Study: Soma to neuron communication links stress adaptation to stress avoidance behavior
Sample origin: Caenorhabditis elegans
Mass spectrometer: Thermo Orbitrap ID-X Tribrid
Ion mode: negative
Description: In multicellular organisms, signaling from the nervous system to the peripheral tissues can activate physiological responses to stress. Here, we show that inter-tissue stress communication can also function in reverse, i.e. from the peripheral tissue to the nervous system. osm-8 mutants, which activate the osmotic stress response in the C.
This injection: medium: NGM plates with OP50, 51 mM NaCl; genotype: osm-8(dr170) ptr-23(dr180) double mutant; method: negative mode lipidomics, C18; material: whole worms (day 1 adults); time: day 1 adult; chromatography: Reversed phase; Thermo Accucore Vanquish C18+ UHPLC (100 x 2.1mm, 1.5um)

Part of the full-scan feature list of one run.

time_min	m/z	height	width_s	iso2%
20.11	467.286	4.6e4	55	-
20.13	285.271	1.4e5	95	-
20.13	283.256	5.9e4	20	-
20.13	751.645	4.8e4	11	-
20.16	996.834	3.9e5	6	-
20.16	507.514	2.4e5	8	-
20.16	389.291	1.0e5	125	-
20.18	313.078	3.6e5	12	-
20.18	968.803	7.0e4	9	-
20.21	1010.814	3.3e5	8	29
20.21	273.171	5.4e4	123	-
20.21	945.775	4.8e4	6	-
20.23	1018.819	1.2e5	8	-
20.23	257.240	7.4e4	117	-
20.23	467.303	6.7e4	124	-
20.23	962.707	4.5e4	8	-
20.26	940.516	3.6e5	6	-
20.26	995.822	3.2e5	8	-
20.26	980.803	2.5e5	10	-
20.26	752.713	2.3e5	6	-
20.26	611.543	1.9e5	5	-
20.26	701.594	8.6e4	52	-
20.26	974.708	6.9e4	9	-
20.26	468.281	6.6e4	104	-
20.28	297.047	1.2e5	45	-
20.28	1036.828	6.9e4	9	-
20.28	314.010	6.4e4	81	-
20.31	290.969	1.6e5	79	-
20.31	258.023	5.6e4	67	-
20.34	907.738	7.8e4	6	-
20.36	982.818	1.7e5	10	31
20.36	950.707	8.0e4	6	-
20.38	1008.835	2.7e5	6	30
20.38	1020.834	7.8e4	24	-
20.41	955.781	6.0e4	15	-
20.43	537.347	1.1e5	182	-
20.43	283.256	6.3e4	31	-
20.43	1024.829	4.7e4	11	-
20.50	1022.849	5.2e4	9	-
20.50	265.947	4.9e4	29	-
20.54	549.561	5.0e4	13	-
20.54	350.160	4.5e4	56	-
20.56	1008.836	1.0e5	6	-
20.58	909.507	2.3e5	4	-
20.60	1063.875	1.5e5	5	-
20.60	451.325	5.0e4	83	-
20.62	1010.849	7.6e4	7	-
20.62	952.724	6.7e4	6	-
20.65	263.940	5.8e4	52	-
20.67	775.612	1.8e5	70	-
20.67	463.328	1.2e5	134	-
20.69	932.828	2.2e5	4	17
20.70	983.812	1.0e5	11	17
20.76	946.843	5.6e4	6	-
20.79	937.771	3.7e5	8	22
20.85	913.749	4.4e4	6	-
20.87	916.832	1.2e5	4	21
20.87	977.780	5.4e4	5	-
20.90	927.764	7.4e4	5	-
20.91	960.859	1.0e5	4	33
20.92	930.848	5.0e4	3	-
20.98	901.749	1.1e5	4	27
21.03	915.765	1.1e5	4	20
21.05	941.780	6.0e4	3	-
21.10	903.765	7.9e4	3	-
21.10	955.795	4.8e4	5	29
21.11	341.145	5.5e4	58	-
21.15	917.780	6.8e4	4	31
21.19	929.780	1.3e5	4	-
21.22	943.796	1.4e5	4	22
21.26	990.626	2.2e5	4	18
21.26	957.811	8.2e4	6	-
21.26	289.034	8.1e4	61	-
21.30	931.796	8.1e4	3	15
21.32	287.990	1.3e5	15	-
21.33	945.811	5.2e4	4	24
21.36	1021.864	4.1e5	7	26
21.36	368.241	5.6e4	10	-
21.36	283.255	4.4e4	12	-
21.37	340.210	4.5e4	6	-
21.38	350.010	1.9e5	36	-
21.38	289.998	1.5e5	132	-
21.39	289.992	1.9e5	151	-
21.39	971.827	1.1e5	4	20
21.40	286.000	3.2e5	258	-
21.40	305.987	7.3e4	44	-
21.40	286.036	6.3e4	86	-
21.41	1018.657	1.4e5	3	22
21.41	294.179	8.0e4	184	-
21.43	288.005	4.9e4	33	-
21.45	959.827	6.6e4	3	20
21.47	289.030	1.1e5	87	-
21.49	288.003	6.4e4	45	-
21.50	250.145	4.6e4	153	-
21.53	310.202	2.1e5	126	-
21.54	353.196	5.6e4	50	-
21.55	311.205	4.5e4	38	-
21.56	287.984	4.5e4	8	-
21.56	1046.689	5.7e4	4	-
21.56	1194.011	5.0e4	7	39
21.57	288.998	3.3e5	196	-
21.58	263.950	2.2e5	68	-
21.58	283.255	5.1e4	6	-
21.59	283.255	5.6e4	8	-
21.61	990.833	6.6e4	4	29
21.62	432.953	8.8e4	96	-
21.62	301.973	4.5e4	25	-
21.67	265.947	7.5e4	64	-
21.67	283.272	5.8e4	13	-
21.67	341.966	1.2e5	60	-
21.70	1222.042	1.7e5	6	33
21.71	283.255	5.6e4	12	-
21.73	1004.849	5.2e4	7	-
21.74	372.971	8.1e4	101	-
21.76	1019.868	5.0e4	4	-
21.78	1018.864	6.1e4	5	-
21.80	283.255	4.9e4	9	-
21.83	474.964	5.5e4	120	-
21.84	283.255	5.9e4	9	-
21.84	1280.122	5.0e4	4	69
21.85	290.969	3.2e5	115	-
21.85	1304.166	1.4e5	4	58
21.86	1250.073	1.5e5	7	35
21.86	1307.138	1.1e5	4	48
21.87	291.968	4.8e4	33	-
21.94	283.255	5.1e4	11	-
21.95	1046.896	4.6e4	5	30
21.98	292.192	1.1e5	427	-
22.03	283.255	5.4e4	9	-
22.03	1278.105	5.1e4	8	46
22.10	283.254	5.2e4	21	-
22.15	417.322	1.5e5	287	-
22.17	283.256	6.5e4	10	-
22.17	508.357	4.7e4	222	-
22.21	283.274	5.8e4	96	-
22.27	301.217	7.6e4	288	-
22.37	277.181	1.7e5	288	-
22.37	283.272	5.9e4	7	-
22.39	347.263	4.6e4	54	-
22.40	283.254	5.4e4	12	-
22.43	265.148	5.9e4	217	-
22.45	346.260	1.8e5	285	-
22.46	299.202	1.0e5	256	-
22.50	275.165	4.8e4	197	-
22.54	391.306	8.7e4	221	-
22.61	283.254	5.4e4	14	-
22.63	283.255	6.4e4	17	-
22.65	399.330	4.7e4	141	-
22.69	391.315	7.9e4	209	-
22.79	287.999	4.7e4	4	-
22.83	292.025	6.5e4	295	-
22.84	283.256	6.7e4	3	-
22.85	283.254	5.7e4	7	-
22.95	418.325	4.8e4	186	-
23.00	283.255	5.7e4	15	-
23.01	297.989	6.0e4	131	-
23.04	283.256	5.4e4	7	-
23.07	325.184	6.2e4	268	-
23.16	283.254	5.6e4	9	-
23.19	283.256	6.1e4	5	-
23.20	507.354	1.3e5	290	-
23.27	283.274	4.7e4	83	-
23.31	283.260	1.2e5	4	-
23.31	283.256	5.0e4	8	-
23.35	311.169	5.7e4	265	-
23.43	283.254	5.8e4	8	-
23.49	283.254	5.1e4	15	-
23.53	451.325	1.1e5	272	-
23.57	387.956	5.3e4	226	-
23.65	283.255	5.9e4	22	-
23.81	283.255	5.6e4	19	-
23.96	283.255	5.0e4	13	-
23.98	283.255	5.4e4	17	-
24.00	473.218	5.2e4	182	-
24.00	613.559	5.0e4	209	-
24.25	283.255	5.5e4	18	-
24.40	283.255	5.0e4	9	-
24.44	463.346	7.4e4	205	-
24.46	255.236	5.6e4	5	-
24.55	366.270	7.9e4	209	-
24.64	283.256	5.7e4	5	-
24.87	283.256	4.5e4	8	-
25.05	419.239	6.6e4	146	-
25.07	283.255	5.0e4	29	-
25.13	683.101	7.4e4	356	-
25.17	255.236	5.8e4	3	-
25.20	370.013	4.6e4	92	-
25.21	365.267	3.1e5	254	-
25.25	452.016	5.5e4	149	-
25.27	255.236	5.0e4	4	-
25.46	255.236	5.7e4	4	-
25.51	283.256	4.9e4	16	-
25.71	285.036	1.6e5	206	-
25.78	307.998	1.0e5	153	-
25.81	265.048	1.6e5	280	-
25.83	447.959	4.6e4	106	-
25.84	283.256	4.9e4	7	-
25.90	367.038	1.9e5	203	-
25.90	283.953	4.4e4	102	-
25.93	280.979	9.0e4	169	-
25.94	283.256	5.0e4	9	-
26.08	392.975	5.6e4	124	-
26.13	337.236	1.7e5	223	-
26.14	474.978	5.5e4	84	-
26.15	365.956	6.4e4	152	-
26.17	527.447	5.1e4	52	-
26.18	447.270	1.1e5	200	-
26.33	390.000	1.8e5	151	-
26.33	449.041	1.6e5	146	-
26.33	472.003	1.2e5	114	-
26.33	362.981	9.6e4	137	-
26.33	531.045	8.2e4	105	-
26.33	636.009	8.1e4	6	-
26.33	613.048	7.7e4	9	-
26.33	444.984	6.8e4	10	-
26.33	401.005	5.9e4	8	-
26.33	255.048	5.7e4	10	-
26.33	319.002	4.5e4	10	-
26.35	373.010	2.6e5	6	-
26.35	291.007	1.9e5	6	-
26.35	317.977	1.8e5	6	-
26.35	481.982	1.7e5	6	-
26.35	455.013	1.7e5	6	-
26.35	399.979	1.5e5	6	-
26.35	537.016	1.4e5	6	-
26.35	299.006	1.2e5	7	-
26.35	369.997	1.2e5	216	-
26.35	619.019	1.2e5	5	-
26.35	554.007	1.1e5	10	-
26.35	701.022	9.9e4	4	-
26.35	381.009	9.6e4	7	-
26.35	485.003	9.4e4	6	-
26.35	415.233	8.7e4	10	-
26.35	485.024	7.3e4	7	-
26.35	718.013	6.1e4	6	-
26.35	486.978	6.0e4	3	-
26.35	294.987	5.8e4	104	-
26.35	318.974	5.8e4	6	-
26.35	563.986	5.8e4	4	-
26.35	526.988	5.6e4	10	-
26.35	355.995	5.3e4	4	-
26.35	459.260	5.0e4	11	-
26.35	503.286	5.0e4	8	-
26.35	403.233	4.9e4	10	-
26.35	297.095	4.9e4	7	-
26.35	517.265	4.9e4	9	-
26.35	531.281	4.7e4	8	-
26.35	482.978	4.6e4	6	-
26.35	283.028	4.6e4	6	-
26.35	503.250	4.5e4	10	-
26.37	675.023	3.0e5	6	-
26.37	757.026	2.8e5	6	-
26.37	593.020	2.8e5	7	-
26.37	480.985	1.6e5	6	-
26.37	839.029	1.6e5	6	-
26.37	391.197	1.4e5	9	-
26.37	398.982	1.4e5	6	-
26.37	465.234	1.4e5	6	-
26.37	316.979	1.3e5	7	-
26.37	407.192	1.3e5	8	-
26.37	447.223	1.1e5	9	-
26.37	567.006	1.1e5	6	-
26.37	321.018	9.8e4	7	-
26.37	403.021	9.2e4	8	-
26.37	403.000	9.1e4	6	-
26.37	379.197	8.6e4	9	-
26.37	477.270	8.5e4	6	-
26.37	350.161	8.5e4	12	-
26.37	463.012	8.5e4	6	-
26.37	477.234	8.3e4	9	-
26.37	489.270	8.1e4	8	-
26.37	449.239	7.7e4	6	-
26.37	481.229	7.6e4	8	-
26.37	359.207	7.6e4	10	-
26.37	453.234	7.5e4	6	-
26.37	333.192	6.9e4	9	-
26.37	395.192	6.9e4	7	-
26.37	567.027	6.8e4	6	-
26.37	433.244	6.8e4	9	-
26.37	421.208	6.7e4	7	-
26.37	463.218	6.7e4	9	-
26.37	562.988	6.5e4	6	-
26.37	493.229	6.3e4	9	-
26.37	320.997	6.2e4	6	-
26.37	491.249	6.0e4	9	-
26.37	505.265	6.0e4	9	-
26.37	437.239	5.6e4	8	-
26.37	690.995	5.5e4	5	-
26.37	493.265	5.5e4	9	-
26.37	509.260	5.5e4	7	-
26.37	521.260	5.4e4	7	-
26.37	533.296	5.3e4	7	-
26.37	400.977	5.2e4	6	-
26.37	489.234	5.2e4	10	-
26.37	519.281	5.1e4	9	-
26.37	507.281	5.1e4	6	-
26.37	608.992	5.0e4	6	-
26.37	335.171	4.9e4	12	-
26.37	443.228	4.9e4	9	-
26.37	523.276	4.8e4	7	-
26.37	469.229	4.8e4	8	-
26.37	535.276	4.7e4	10	-
26.37	487.254	4.7e4	11	-
26.37	549.292	4.5e4	7	-
26.37	505.229	4.4e4	9	-
26.40	511.017	1.4e5	7	-
26.40	799.014	1.2e5	6	-
26.42	509.022	6.7e4	9	-
26.42	305.059	4.6e4	9	-
26.45	364.951	2.3e5	8	-
26.45	446.954	1.3e5	9	-
26.45	528.957	9.4e4	9	-
26.45	345.015	8.9e4	9	-
26.45	610.960	6.2e4	7	-
26.45	492.990	5.4e4	7	-
26.45	574.993	4.5e4	7	-
26.46	427.018	8.8e4	10	-
26.48	282.948	3.4e5	10	-
26.48	276.874	7.7e4	3	-
26.49	260.873	1.0e5	6	-
26.49	342.876	6.4e4	7	-
26.49	274.879	4.4e4	4	-
26.49	410.987	5.3e4	8	-
26.49	358.946	4.7e4	10	-
26.49	424.879	4.6e4	5	-
26.50	272.883	6.1e4	5	-
26.50	256.866	6.0e4	12	-
26.51	253.866	5.0e4	7	-
26.56	283.029	9.9e4	26	-
26.58	365.031	4.9e4	13	-
26.61	447.035	4.5e4	8	-
